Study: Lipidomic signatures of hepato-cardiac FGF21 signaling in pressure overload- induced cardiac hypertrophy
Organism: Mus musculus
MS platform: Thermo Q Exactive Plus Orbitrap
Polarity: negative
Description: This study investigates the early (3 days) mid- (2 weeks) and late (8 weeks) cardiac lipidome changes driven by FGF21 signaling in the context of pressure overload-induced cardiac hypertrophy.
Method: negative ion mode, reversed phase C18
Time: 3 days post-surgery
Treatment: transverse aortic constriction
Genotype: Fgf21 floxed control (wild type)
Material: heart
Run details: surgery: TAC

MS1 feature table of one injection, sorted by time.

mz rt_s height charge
159.974 121 5.8e5 1
464.315 133 3.5e5 1
258.901 135 1.8e6 -
199.850 142 6.7e5 -
465.305 155 7.2e5 1
441.204 169 4.1e5 1
355.159 173 6.4e5 1
198.864 177 1.3e6 -
256.906 177 4.2e5 -
457.227 178 9.2e6 1
723.596 178 7.0e5 1
455.232 178 4.4e5 1
557.152 178 4.3e5 1
193.926 178 4.0e5 -
158.974 179 1.6e7 1
159.974 179 1.8e6 1
156.980 179 7.4e5 -
342.856 179 5.9e5 -
341.858 179 4.6e5 -
325.185 179 4.4e5 1
311.169 179 3.4e5 1
381.175 180 1.1e6 1
457.220 180 3.9e5 -
200.858 181 1.3e7 -
258.901 181 4.6e6 1
201.858 181 2.8e6 1
259.901 181 1.0e6 -
202.856 181 6.6e5 -
258.901 199 1.7e6 -
865.504 214 1.2e6 1
407.248 218 2.5e6 1
258.901 229 2.0e6 -
386.209 229 3.3e5 -
383.190 229 5.5e5 1
817.504 232 8.6e5 1
769.504 254 3.2e5 1
872.546 270 1.2e6 1
258.901 275 2.0e6 -
819.520 277 8.3e5 1
199.850 282 9.8e5 1
258.901 283 1.9e6 -
922.562 286 2.3e6 1
784.494 287 1.4e6 1
848.546 289 5.7e5 1
258.901 291 1.8e6 -
719.536 291 4.6e5 -
401.881 292 4.0e5 1
881.520 294 1.6e6 1
822.531 295 4.2e6 1
824.547 301 9.6e5 1
745.551 303 1.3e6 1
907.536 303 5.0e5 1
834.509 303 8.6e5 1
898.562 305 1.5e6 1
771.519 305 5.2e5 1
212.910 307 3.2e5 -
848.546 311 9.5e6 1
215.845 312 3.9e5 -
924.578 312 4.8e5 1
857.520 313 2.6e6 1
734.478 313 7.6e5 1
258.901 314 1.2e6 -
798.530 315 3.5e5 1
832.515 315 3.4e5 -
342.856 317 3.9e5 -
793.503 317 3.8e5 1
768.498 321 5.9e5 1
1023.491 321 5.4e5 1
1022.492 321 2.9e5 -
814.540 322 3.8e5 1
874.561 323 5.6e7 1
883.535 323 3.1e6 1
988.538 325 3.5e5 1
760.493 325 3.0e6 1
833.519 325 8.6e5 1
810.509 325 6.0e5 1
774.530 328 9.2e5 1
186.103 328 6.1e5 -
341.858 328 3.0e5 -
342.856 329 4.4e5 -
848.546 331 1.3e6 1
733.551 333 1.3e6 1
199.850 334 2.7e5 -
859.535 335 2.0e6 1
836.546 337 4.7e6 1
201.858 337 5.7e5 -
215.845 337 3.0e5 -
200.858 338 2.5e6 -
258.901 338 8.1e5 -
820.514 339 1.0e6 1
886.434 343 7.5e5 1
786.509 344 3.6e7 1
935.438 345 1.2e6 1
934.440 345 3.1e5 -
850.561 347 6.7e6 1
900.577 347 7.7e5 1
824.546 348 2.1e6 1
846.530 348 8.4e5 1
736.493 348 5.2e5 1
800.546 349 3.0e6 1
